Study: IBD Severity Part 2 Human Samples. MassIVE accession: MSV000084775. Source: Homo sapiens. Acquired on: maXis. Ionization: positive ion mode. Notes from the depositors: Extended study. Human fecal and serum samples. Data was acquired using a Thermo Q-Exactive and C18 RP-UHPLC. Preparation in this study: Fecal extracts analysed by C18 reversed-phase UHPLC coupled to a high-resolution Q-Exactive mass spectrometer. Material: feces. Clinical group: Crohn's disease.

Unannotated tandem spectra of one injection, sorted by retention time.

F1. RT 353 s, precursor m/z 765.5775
392.2857(7.8); 391.2839(32.9); 374.2762(11.4); 373.2738(59.5); 358.2837(18.2); 357.2808(100.0); 356.2663(8.1); 355.2638(57.4); 339.2692(5.7); 337.2529(19.6)

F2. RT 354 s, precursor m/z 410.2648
373.2719(36.5); 357.2788(52.4); 356.2690(10.5); 355.2636(100.0); 337.2549(80.0); 227.1806(16.0); 201.1658(17.5); 195.1411(11.1); 121.1010(9.9); 107.0860(14.3)

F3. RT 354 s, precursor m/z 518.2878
467.2692(49.9); 465.2557(28.6); 450.2624(35.0); 449.2584(67.1); 447.2411(85.8); 432.2509(39.8); 431.2468(100.0); 429.2322(34.1); 413.2366(63.7); 395.2267(31.2)

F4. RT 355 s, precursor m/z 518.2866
467.2688(59.9); 465.2585(27.0); 449.2584(90.1); 448.2476(19.9); 447.2438(73.8); 432.2496(26.9); 431.2487(100.0); 429.2322(38.6); 413.2388(72.5); 395.2274(20.9)

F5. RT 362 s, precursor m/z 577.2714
531.2283(14.7); 514.2195(30.2); 513.2184(100.0); 497.2094(10.3); 496.2138(22.0); 495.2097(88.5); 433.2648(33.4); 416.2529(13.7); 415.2510(48.6); 397.2422(33.3)

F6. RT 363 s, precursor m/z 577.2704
531.2304(13.9); 514.2244(30.6); 513.2201(100.0); 496.2097(25.8); 495.2079(96.2); 434.2676(12.6); 433.2624(32.0); 416.2562(16.0); 415.2533(66.2); 397.2415(42.7)

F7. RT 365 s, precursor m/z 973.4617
635.1688(23.7); 634.1743(37.1); 633.1686(100.0); 616.1627(14.1); 615.1572(44.3); 513.2150(9.3); 423.3716(8.4); 292.8951(14.6); 262.8909(11.6); 256.8735(7.3)

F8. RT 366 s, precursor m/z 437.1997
227.1782(42.1); 204.8983(40.1); 161.1359(77.5); 159.1181(100.0); 119.0879(46.2); 109.1029(51.0); 93.0713(87.7)

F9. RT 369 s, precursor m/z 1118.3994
646.0136(3.5); 645.0109(14.3); 644.0096(100.0); 498.3602(8.4); 497.3593(46.5)

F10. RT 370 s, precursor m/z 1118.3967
645.0227(15.9); 644.0109(100.0); 499.3671(5.7); 498.3604(9.3); 497.3602(44.9); 164.0426(3.7)

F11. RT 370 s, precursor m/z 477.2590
467.2704(13.8); 451.2674(5.6); 450.2641(26.0); 449.2581(100.0); 433.2494(5.4); 432.2507(18.5); 431.2477(67.5); 414.2412(6.4); 413.2387(21.3); 395.2256(11.8)

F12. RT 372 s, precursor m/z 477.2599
468.2712(4.1); 467.2695(16.4); 451.2614(5.9); 450.2614(31.1); 449.2592(100.0); 432.2527(20.5); 431.2477(77.1); 414.2410(7.8); 413.2390(25.2); 395.2267(14.0)

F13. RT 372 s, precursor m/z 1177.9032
787.6000(4.4); 786.5974(10.0); 785.5894(15.5); 749.5701(3.1); 393.3033(8.1); 376.2950(11.0); 375.2903(37.3); 359.2877(3.6); 358.2839(24.8); 357.2793(100.0)

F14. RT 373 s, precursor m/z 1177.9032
786.5974(14.1); 785.5901(13.6); 749.5765(4.0); 393.3034(8.5); 376.2926(11.5); 375.2901(38.3); 359.2901(3.8); 358.2823(29.7); 357.2800(100.0)

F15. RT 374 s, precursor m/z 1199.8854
809.5994(3.5); 808.5765(22.1); 807.5746(41.6); 434.3023(5.2); 433.2948(29.5); 417.2921(3.2); 416.2862(26.7); 415.2835(100.0)

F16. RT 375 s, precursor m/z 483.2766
449.2612(13.6); 438.2682(34.0); 437.2642(100.0); 431.2446(15.7); 411.2069(30.2); 375.1854(10.1); 357.1729(20.5); 299.2590(12.3); 149.1358(8.4); 88.0396(9.0)

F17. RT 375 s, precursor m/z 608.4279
450.2634(8.2); 449.2584(9.5); 421.2744(7.4); 412.7765(5.4); 412.2695(5.7); 403.2722(6.6); 359.2871(7.3); 358.2843(28.9); 357.2786(100.0); 339.2683(8.3)

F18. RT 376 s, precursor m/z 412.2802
395.2303(6.0); 358.2844(27.7); 357.2788(100.0); 339.2685(5.8); 275.2004(5.4); 247.1692(6.0); 221.1521(4.1); 215.1821(4.2); 121.1025(4.3); 95.0870(3.9)

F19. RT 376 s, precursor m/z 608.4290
599.4175(3.9); 467.2682(5.0); 449.2585(7.1); 431.2500(4.4); 421.2799(7.0); 412.2729(6.9); 403.2695(4.5); 359.2874(4.1); 358.2827(25.8); 357.2795(100.0)

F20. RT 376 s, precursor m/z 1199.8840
809.5806(14.8); 808.5773(52.0); 807.5739(100.0); 433.2933(10.2); 417.2886(3.1); 416.2861(18.9); 415.2828(67.1)

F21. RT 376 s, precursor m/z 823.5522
628.3888(33.0); 627.8949(100.0); 627.3928(83.2); 618.3882(20.1); 467.2658(44.5); 450.2611(34.4); 449.2571(86.8); 437.2656(25.4); 431.2540(67.2); 357.2806(31.7)

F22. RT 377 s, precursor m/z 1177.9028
787.6007(14.3); 786.5959(50.5); 785.5919(100.0); 768.5863(4.3); 767.5827(10.7); 393.3012(7.8); 376.2941(10.5); 375.2907(45.2); 358.2827(23.5); 357.2800(87.3)

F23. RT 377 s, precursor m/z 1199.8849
810.5859(3.0); 809.5813(16.0); 808.5778(51.5); 807.5746(100.0); 433.2934(10.7); 416.2855(16.1); 415.2831(63.6)

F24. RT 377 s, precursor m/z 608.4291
467.2677(4.3); 449.2566(10.1); 431.2468(4.5); 421.2809(4.2); 412.7756(5.2); 412.2735(8.6); 403.2740(4.6); 358.2830(31.9); 357.2797(100.0); 339.2690(6.5)

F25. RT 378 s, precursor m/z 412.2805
395.2223(6.8); 358.2841(21.9); 357.2794(100.0); 275.2000(4.7); 247.1685(5.6); 235.1701(5.0); 195.1388(7.2); 161.1345(5.5); 147.1188(4.8); 135.1193(5.1)

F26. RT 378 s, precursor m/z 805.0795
609.9233(3.2); 609.4222(7.4); 608.9210(15.3); 608.4198(22.0); 434.2957(3.4); 433.2927(17.3); 416.2859(20.6); 415.2828(100.0); 357.2802(3.9)

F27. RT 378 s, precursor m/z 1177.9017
787.5992(15.5); 786.5948(48.1); 785.5923(100.0); 768.5848(4.7); 767.5831(11.0); 393.2990(7.6); 376.2943(9.9); 375.2904(43.4); 358.2838(22.1); 357.2799(89.2)

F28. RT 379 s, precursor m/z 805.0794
609.4208(5.8); 608.9208(14.9); 608.4193(20.0); 434.2971(3.1); 433.2934(16.0); 416.2858(21.1); 415.2823(100.0); 357.2798(3.0)

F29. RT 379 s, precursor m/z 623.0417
558.0172(31.1); 541.0104(12.6); 540.0066(100.0); 477.9908(34.0); 475.9941(17.9); 455.9865(14.7); 415.9743(13.2); 413.9777(12.8); 393.9717(13.8); 331.9542(9.0)

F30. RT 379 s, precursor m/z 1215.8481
829.5600(7.8); 826.5516(4.4); 825.5463(12.7); 824.5421(50.2); 823.5383(100.0)

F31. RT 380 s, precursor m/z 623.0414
558.0179(33.3); 541.0094(10.2); 540.0060(100.0); 477.9895(32.9); 475.9953(16.8); 455.9882(18.5); 415.9721(11.8); 413.9785(13.1); 393.9719(18.8); 351.9607(7.3)

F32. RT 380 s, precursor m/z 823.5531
823.5421(100.0); 821.5159(24.9); 465.2631(7.3); 449.2616(10.6); 448.2436(6.9); 447.2328(13.3); 435.7610(8.5); 432.2573(8.5); 431.2462(7.9); 429.2260(10.0)

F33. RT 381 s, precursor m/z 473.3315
471.2800(17.2); 465.2386(15.7); 449.2579(18.0); 448.2460(38.3); 447.2430(100.0); 430.2385(14.6); 429.2288(58.4); 413.2403(24.4); 395.2307(15.0); 306.2802(21.8)

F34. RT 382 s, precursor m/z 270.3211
187.2267(16.5); 186.2240(100.0); 184.2066(12.7); 132.9293(9.2); 102.1305(14.1); 100.1111(7.8)

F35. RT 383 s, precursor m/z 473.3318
473.3249(100.0); 465.2597(3.5); 449.2471(3.6); 448.2533(3.7); 447.2400(29.5); 437.2709(4.0); 429.2292(12.1); 306.2781(3.6); 201.1650(3.7); 165.0944(3.6)

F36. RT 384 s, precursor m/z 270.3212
188.2226(5.7); 187.2230(15.3); 186.2228(100.0); 184.2054(11.5); 165.9881(4.9); 114.1318(6.6); 102.1280(17.5); 85.1028(8.3); 84.9583(4.4)

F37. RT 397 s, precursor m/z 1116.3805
645.0135(19.5); 644.0101(100.0); 497.3533(3.5); 496.3447(4.2); 495.3455(17.5)

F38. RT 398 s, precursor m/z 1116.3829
907.0284(3.4); 646.0245(8.0); 645.0084(17.4); 644.0101(100.0); 496.3511(7.7); 495.3496(12.7)

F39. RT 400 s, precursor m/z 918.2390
645.1165(5.4); 645.0118(18.5); 644.0121(100.0); 297.2022(38.4); 226.9498(5.9)

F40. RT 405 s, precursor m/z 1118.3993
645.0107(13.6); 644.0084(100.0); 498.3640(11.4); 497.3636(27.6)

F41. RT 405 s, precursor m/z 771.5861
498.3632(11.4); 497.3594(36.8); 298.2073(19.7); 297.2066(100.0)

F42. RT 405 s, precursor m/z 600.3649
596.3574(14.3); 595.3539(39.9); 579.3839(4.1); 579.3459(3.6); 578.3453(39.6); 577.3411(100.0); 559.3323(17.3); 497.3584(8.1); 487.0870(3.4); 194.9345(3.4)

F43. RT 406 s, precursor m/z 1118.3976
645.0141(18.3); 644.0115(100.0); 498.3669(5.4); 497.3589(18.3)

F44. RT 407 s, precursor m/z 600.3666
597.3691(4.8); 596.3621(12.6); 595.3529(24.1); 578.3438(26.4); 578.2766(5.3); 577.3406(100.0); 559.3303(16.1); 515.1762(4.2); 497.3700(5.0); 248.9280(5.1)

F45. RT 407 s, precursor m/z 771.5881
587.8610(6.0); 498.3611(11.4); 497.3618(46.0); 298.2109(27.4); 297.2055(100.0); 295.1207(5.3)

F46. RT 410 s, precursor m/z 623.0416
623.0328(100.0); 558.0170(28.8); 541.0110(10.8); 540.0069(78.2); 477.9899(30.2); 475.9935(17.6); 455.9897(12.3); 415.9747(9.8); 413.9787(8.6); 393.9725(16.7)

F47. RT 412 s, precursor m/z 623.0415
623.0327(100.0); 558.0167(22.7); 541.0096(10.4); 540.0060(78.0); 477.9894(24.5); 475.9936(15.7); 455.9875(12.0); 415.9750(10.0); 413.9753(7.8); 393.9704(15.5)

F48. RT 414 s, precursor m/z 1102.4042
1038.9692(3.3); 995.0361(3.7); 645.0079(20.7); 644.0107(100.0); 482.3718(3.3); 481.3710(13.4); 481.3337(3.7)

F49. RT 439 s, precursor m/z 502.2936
453.2694(4.9); 452.2796(21.2); 451.2742(100.0); 435.2693(5.5); 434.2654(22.6); 433.2634(64.3); 416.2560(10.7); 415.2535(50.3); 398.2492(8.1); 397.2445(18.5)

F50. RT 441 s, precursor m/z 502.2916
500.7526(7.4); 500.2585(9.9); 453.2811(7.4); 452.2777(24.7); 451.2749(100.0); 434.2661(16.8); 433.2652(60.3); 416.2550(19.7); 415.2516(58.9); 397.2442(23.1)

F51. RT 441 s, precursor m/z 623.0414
558.0158(32.4); 541.0121(14.3); 540.0066(100.0); 477.9907(44.9); 475.9935(22.5); 455.9869(14.0); 415.9734(11.9); 413.9792(11.8); 393.9736(19.0); 331.9557(10.1)

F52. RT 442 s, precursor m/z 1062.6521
1062.6349(100.0)

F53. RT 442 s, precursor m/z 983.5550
938.9895(100.0)

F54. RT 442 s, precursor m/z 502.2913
500.2595(7.3); 469.2875(5.8); 452.2797(29.7); 451.2740(100.0); 434.2687(15.5); 433.2632(68.9); 416.2549(9.4); 415.2516(51.0); 398.2434(8.1); 397.2434(31.8)

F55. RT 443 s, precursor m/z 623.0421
623.0332(100.0); 558.0182(27.0); 541.0139(9.7); 540.0066(75.4); 477.9886(26.8); 475.9973(12.7); 455.9890(13.9); 415.9730(11.5); 413.9785(9.3); 393.9715(11.2)

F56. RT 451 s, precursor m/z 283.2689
135.1167(51.1); 121.1014(88.6); 107.0866(89.6); 97.0657(69.1); 95.0867(72.9); 93.0717(100.0); 83.0867(50.7); 81.0708(94.6); 79.0552(68.5); 69.0708(86.5)

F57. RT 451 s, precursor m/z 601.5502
284.2654(15.5); 283.2642(83.5); 266.2585(17.8); 265.2534(100.0); 247.2433(74.4); 195.1761(19.5); 181.1589(18.6); 167.1432(17.6); 149.1336(22.4); 139.1133(17.5)

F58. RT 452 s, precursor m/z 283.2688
135.1187(37.9); 121.1024(45.8); 107.0870(74.7); 97.0659(52.4); 95.0870(84.0); 93.0714(100.0); 83.0862(72.4); 81.0709(64.0); 79.0556(68.8); 69.0711(81.9)

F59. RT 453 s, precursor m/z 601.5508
284.2674(15.5); 283.2643(96.3); 266.2569(17.4); 265.2540(100.0); 248.2479(14.4); 247.2437(63.6); 181.1610(17.8); 163.1490(14.6); 153.1281(16.6); 149.1342(19.0)

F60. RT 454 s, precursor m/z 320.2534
285.1748(100.0); 237.1157(81.6); 107.0888(64.2); 67.0548(79.4)

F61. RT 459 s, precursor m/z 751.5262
751.5161(100.0); 670.8995(5.2); 459.2084(5.6); 362.9521(5.6); 291.2312(7.0)

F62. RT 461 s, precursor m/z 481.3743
247.2086(44.6); 229.1971(64.3); 215.1811(100.0); 203.1801(71.4); 175.1486(52.9); 163.1506(71.0); 161.1328(44.0); 135.1188(52.9); 109.1030(59.1); 95.0863(56.9)

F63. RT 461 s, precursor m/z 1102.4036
645.0176(14.8); 644.0106(100.0); 482.3704(7.6); 481.3637(19.1)

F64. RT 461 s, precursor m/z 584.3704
581.3613(5.3); 580.3574(9.9); 579.3565(39.4); 564.3488(3.8); 563.3562(6.0); 562.3484(33.2); 561.3463(100.0); 545.3514(4.0); 544.3350(5.6); 543.3307(15.0)

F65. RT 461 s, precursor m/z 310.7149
258.1774(12.8); 249.1696(27.8); 240.1654(100.0); 231.1600(48.9); 175.1506(16.0); 149.1335(13.6); 135.1181(13.3); 123.1179(22.3); 107.0866(12.9); 97.9935(16.0)

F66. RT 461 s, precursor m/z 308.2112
249.1705(40.8); 240.1637(100.0); 231.1600(56.4); 222.1588(9.5); 175.1479(9.0); 159.1178(10.7); 135.1187(16.7); 121.1008(10.3); 95.0865(9.0); 93.0734(11.9)

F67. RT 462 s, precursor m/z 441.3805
229.1960(69.2); 203.1806(69.5); 163.1494(76.4); 161.1336(65.6); 135.1179(69.3); 133.1025(69.8); 121.1026(74.9); 109.1023(71.1); 107.0866(70.0); 95.0868(100.0)

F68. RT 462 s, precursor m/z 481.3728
423.3662(75.3); 203.1815(77.7); 201.1639(68.2); 177.1654(67.6); 163.1496(90.4); 161.1335(84.2); 149.1333(66.8); 121.1017(94.9); 107.0871(86.0); 95.0870(100.0)

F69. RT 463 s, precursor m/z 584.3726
581.3662(4.2); 580.3591(10.9); 579.3564(40.8); 563.3502(10.1); 562.3501(24.7); 561.3453(100.0); 544.3444(6.1); 543.3357(14.6)

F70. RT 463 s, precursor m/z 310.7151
249.1702(53.4); 240.1656(100.0); 231.1588(56.5); 222.1552(16.4); 135.1189(16.1); 133.1030(11.4); 107.0865(13.3); 97.9924(16.6); 95.0861(12.1); 81.0719(12.8)

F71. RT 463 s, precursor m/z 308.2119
249.1712(42.7); 240.1644(100.0); 231.1593(48.7); 211.1423(8.0); 175.1526(10.5); 135.1176(12.5); 123.1188(9.8); 119.0866(7.9); 97.9926(17.5); 95.0866(9.2)

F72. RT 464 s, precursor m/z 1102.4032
645.0118(16.2); 644.0101(100.0); 482.3666(9.1); 481.3659(16.4)

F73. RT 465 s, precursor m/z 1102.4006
645.0125(12.9); 644.0116(100.0); 483.3777(3.7); 482.3680(6.7); 481.3638(18.9)

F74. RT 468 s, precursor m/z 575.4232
449.1321(100.0); 128.9541(95.1)

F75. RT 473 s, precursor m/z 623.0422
558.0166(29.0); 541.0067(11.2); 540.0068(100.0); 477.9915(36.6); 475.9948(13.0); 455.9865(15.5); 415.9742(10.1); 413.9791(10.4); 393.9715(12.8); 331.9557(8.1)

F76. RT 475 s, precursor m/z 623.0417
558.0182(33.9); 541.0093(12.4); 540.0071(100.0); 477.9899(35.6); 475.9946(18.4); 455.9864(15.0); 415.9742(12.2); 413.9768(8.3); 393.9731(18.5); 331.9534(9.6)

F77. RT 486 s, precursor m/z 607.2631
607.2562(100.0); 580.2750(8.0); 579.2593(18.2); 548.2389(5.5); 547.2312(9.7); 519.2341(5.9); 323.1936(5.9); 165.0905(7.4)

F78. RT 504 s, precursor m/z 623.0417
623.0331(100.0); 558.0176(25.6); 541.0099(9.8); 540.0072(78.2); 477.9908(22.1); 475.9934(15.6); 455.9862(12.8); 415.9720(8.8); 413.9774(8.5); 393.9699(13.7)

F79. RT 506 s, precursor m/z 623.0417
558.0163(35.1); 541.0067(7.9); 540.0062(100.0); 477.9899(31.2); 475.9938(20.6); 457.9832(8.5); 455.9873(12.8); 415.9748(11.5); 413.9803(7.9); 393.9718(14.6)

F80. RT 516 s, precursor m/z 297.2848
135.1176(37.4); 121.1030(68.7); 107.0859(66.5); 97.1019(43.0); 97.0666(37.0); 95.0870(100.0); 93.0706(78.1); 83.0861(56.7); 81.0714(51.2); 79.0555(67.6)

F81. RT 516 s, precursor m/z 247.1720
165.1147(4.3); 149.0905(7.3); 148.0869(16.0); 125.0908(11.6); 124.0881(100.0); 115.9637(4.0); 107.0863(5.3); 107.0617(7.7)

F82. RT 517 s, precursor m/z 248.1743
204.8895(5.8); 203.8822(4.1); 165.1200(5.0); 148.0874(8.9); 135.1177(4.7); 125.0907(11.9); 124.0873(100.0); 107.0632(11.6); 95.0850(4.4); 93.0696(6.1)

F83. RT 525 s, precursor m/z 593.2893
535.2706(34.8); 534.2637(45.2); 533.2578(100.0); 262.9196(30.1); 211.1018(23.3)

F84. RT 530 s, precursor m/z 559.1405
301.0500(53.1); 246.8592(61.8); 184.8906(100.0); 90.9781(63.5)

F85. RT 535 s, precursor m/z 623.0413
558.0172(40.0); 541.0107(14.0); 540.0067(100.0); 477.9886(38.6); 475.9931(21.3); 455.9881(18.5); 415.9723(15.6); 413.9786(14.4); 393.9706(18.4); 331.9530(12.6)

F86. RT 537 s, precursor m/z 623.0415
558.0179(32.5); 541.0072(10.3); 540.0062(100.0); 477.9900(39.0); 475.9949(18.9); 455.9877(17.6); 415.9737(12.0); 413.9768(8.8); 393.9705(15.6); 331.9554(6.9)

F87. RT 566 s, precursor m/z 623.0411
558.0176(23.4); 541.0099(12.5); 540.0064(100.0); 477.9906(34.3); 475.9924(17.6); 455.9883(15.5); 415.9746(9.9); 413.9750(12.1); 393.9709(17.1); 331.9570(7.0)

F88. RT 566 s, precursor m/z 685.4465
619.4091(83.9); 353.1983(83.9); 342.7782(100.0); 125.0330(89.7)

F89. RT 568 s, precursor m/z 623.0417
623.0327(100.0); 558.0143(29.5); 541.0114(9.4); 540.0067(67.5); 477.9909(27.1); 475.9950(13.0); 455.9894(12.2); 415.9728(10.2); 413.9776(11.8); 393.9700(12.9)

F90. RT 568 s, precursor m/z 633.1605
360.0242(56.5); 358.0753(49.7); 357.0761(100.0); 355.0718(44.9); 299.0601(57.8); 287.0111(53.8); 270.8593(48.3); 223.0641(48.3); 206.0334(40.2); 184.8942(41.5)

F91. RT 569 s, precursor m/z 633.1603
373.0994(54.4); 358.0741(49.7); 357.0670(100.0); 356.0786(86.5); 301.0632(40.4); 287.0099(38.9); 284.8100(42.0); 283.0514(49.7); 216.9237(44.6); 80.9477(38.9)

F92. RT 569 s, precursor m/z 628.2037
429.0924(15.6); 371.1007(30.9); 359.0293(25.6); 357.0696(19.3); 356.0697(51.9); 355.0714(100.0); 299.0639(54.2); 285.0119(22.8); 224.0643(20.8); 223.0637(32.2)

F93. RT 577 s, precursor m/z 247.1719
148.0866(14.7); 125.0894(4.7); 124.0877(100.0); 117.9599(5.6); 116.9718(4.6); 107.0619(11.4)

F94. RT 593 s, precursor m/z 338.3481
135.1176(44.0); 121.1025(51.5); 107.0867(54.7); 97.1025(71.5); 97.0660(45.3); 95.0868(71.3); 93.0706(53.4); 83.0868(100.0); 81.0710(50.1); 69.0709(76.8)

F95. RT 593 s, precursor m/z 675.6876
340.3507(5.4); 339.3442(34.2); 338.3427(100.0); 322.3201(3.5); 321.3171(19.0); 303.3035(13.3); 247.2383(3.5); 125.1315(3.6); 109.1011(3.8); 95.0858(3.8)

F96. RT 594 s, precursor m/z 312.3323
214.2179(22.8); 135.1199(27.7); 130.1238(28.9); 125.0969(22.6); 116.1109(46.2); 102.0917(50.3); 97.1004(25.7); 88.0779(100.0); 83.0865(22.4); 81.0722(27.4)

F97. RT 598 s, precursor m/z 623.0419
558.0168(32.6); 541.0090(15.2); 540.0052(100.0); 477.9900(42.5); 475.9932(20.4); 455.9889(20.1); 415.9738(11.0); 413.9781(11.8); 393.9709(20.6); 331.9558(9.4)

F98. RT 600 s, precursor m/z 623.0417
558.0179(34.8); 541.0092(13.1); 540.0078(100.0); 477.9888(38.3); 475.9949(19.2); 455.9875(17.7); 415.9729(13.3); 413.9796(13.1); 393.9712(19.9); 331.9563(10.0)

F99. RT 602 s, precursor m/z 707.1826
664.4538(84.5); 523.3403(91.7); 430.0806(71.4); 360.3240(91.7); 358.0639(75.0); 357.0700(90.5); 355.0709(67.9); 353.1648(100.0); 210.8900(69.1)

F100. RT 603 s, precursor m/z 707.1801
551.3408(76.7); 374.0985(78.2); 359.0272(69.9); 357.0722(89.5); 356.0684(100.0); 299.0673(81.2); 225.0652(69.9); 223.0691(75.2); 167.0574(68.4); 80.9491(72.2)

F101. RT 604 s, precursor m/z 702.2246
429.0880(18.3); 371.1010(27.7); 359.0309(77.2); 357.0720(25.0); 356.0722(48.0); 355.0711(100.0); 341.0189(25.4); 299.0648(44.6); 281.0530(30.0); 223.0671(37.5)

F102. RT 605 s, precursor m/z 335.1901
135.1178(44.1); 121.1024(50.2); 109.1023(43.8); 100.0770(47.5); 97.1020(87.2); 95.0859(56.5); 93.0707(64.3); 83.0869(100.0); 79.0560(47.1); 69.0709(68.7)

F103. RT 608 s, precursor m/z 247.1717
165.1175(7.2); 148.0900(17.0); 125.0875(4.6); 124.0878(100.0); 124.0625(5.1); 107.0640(16.2); 83.0608(9.6); 66.0349(7.7)

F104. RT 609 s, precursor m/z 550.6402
531.4880(65.1); 195.0986(74.2); 179.1071(100.0); 80.9494(100.0)

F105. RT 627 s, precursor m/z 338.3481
135.1183(71.1); 109.1022(54.6); 107.0870(68.5); 100.0763(80.5); 97.1031(89.6); 95.0871(100.0); 93.0710(65.9); 83.0865(95.7); 81.0715(74.1); 69.0707(97.5)

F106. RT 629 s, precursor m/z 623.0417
558.0175(28.1); 541.0092(11.1); 540.0072(100.0); 477.9903(29.7); 475.9925(11.2); 455.9859(20.4); 415.9718(12.0); 413.9779(14.3); 393.9721(14.3); 351.9577(8.5)

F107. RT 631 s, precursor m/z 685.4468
685.4384(100.0); 683.3500(5.5); 522.6849(4.9); 409.1997(4.5); 330.8453(5.6); 276.9437(4.4); 270.9973(4.6); 179.1157(4.8); 115.9642(6.8); 80.9513(4.6)

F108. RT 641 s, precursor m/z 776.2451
431.0958(20.6); 429.0909(23.9); 373.1011(14.9); 371.1037(60.7); 359.0312(40.0); 357.0692(18.9); 356.0730(30.8); 355.0705(100.0); 299.0633(40.4); 223.0662(27.8)

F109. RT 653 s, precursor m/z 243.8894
233.8988(5.4); 192.8778(5.2); 165.1149(21.2); 151.9853(5.2); 148.0873(21.0); 145.9657(10.8); 143.9694(6.8); 133.9756(14.9); 124.0882(100.0); 115.9642(12.0)

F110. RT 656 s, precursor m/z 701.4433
699.5912(100.0); 559.5140(54.9); 413.0154(40.1); 229.0030(47.2); 227.0277(44.4); 226.9504(71.1); 211.0268(51.4)

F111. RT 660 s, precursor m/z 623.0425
558.0142(24.6); 541.0074(15.0); 540.0076(100.0); 477.9901(32.0); 475.9943(25.3); 455.9865(20.4); 415.9729(15.1); 413.9811(14.2); 393.9706(17.5); 351.9613(8.8)

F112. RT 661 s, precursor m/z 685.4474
683.6068(71.6); 519.2661(53.7); 293.1401(46.3); 267.1223(56.9); 237.1089(49.6); 226.9512(100.0); 218.9223(50.4)

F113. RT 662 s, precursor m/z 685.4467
683.5442(32.9); 342.7775(32.9); 226.9540(100.0); 206.8974(55.1); 90.9780(42.5); 80.9499(33.8); 64.9788(30.9)

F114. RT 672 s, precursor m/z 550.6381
550.6316(100.0); 548.3900(6.8); 298.3461(6.4); 209.0661(5.2); 184.8899(7.5); 158.9706(7.7); 132.1068(5.4); 80.9480(6.7)

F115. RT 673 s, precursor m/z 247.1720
189.1171(4.1); 165.1152(8.3); 148.0879(12.8); 125.0916(3.1); 124.0879(100.0); 107.0619(13.7); 83.0599(4.9); 66.0347(3.5)

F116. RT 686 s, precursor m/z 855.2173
855.2100(100.0); 430.0860(6.1); 373.1002(7.8); 372.0991(11.5); 371.0996(13.7); 357.0684(8.5); 356.0700(7.8); 355.0710(11.5); 300.0715(5.1); 225.0598(7.0)

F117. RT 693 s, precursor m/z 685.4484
685.4393(100.0); 683.3755(5.4); 602.9600(5.6); 519.2972(5.0); 226.9512(9.7); 218.9195(6.4); 216.9223(9.5); 209.0788(7.7); 148.9827(4.7); 82.9466(6.4)

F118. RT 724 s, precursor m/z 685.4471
352.8943(14.4); 262.9760(14.4); 226.9520(100.0); 218.9175(20.6); 216.9258(57.7); 158.9653(26.2); 80.9484(30.0)
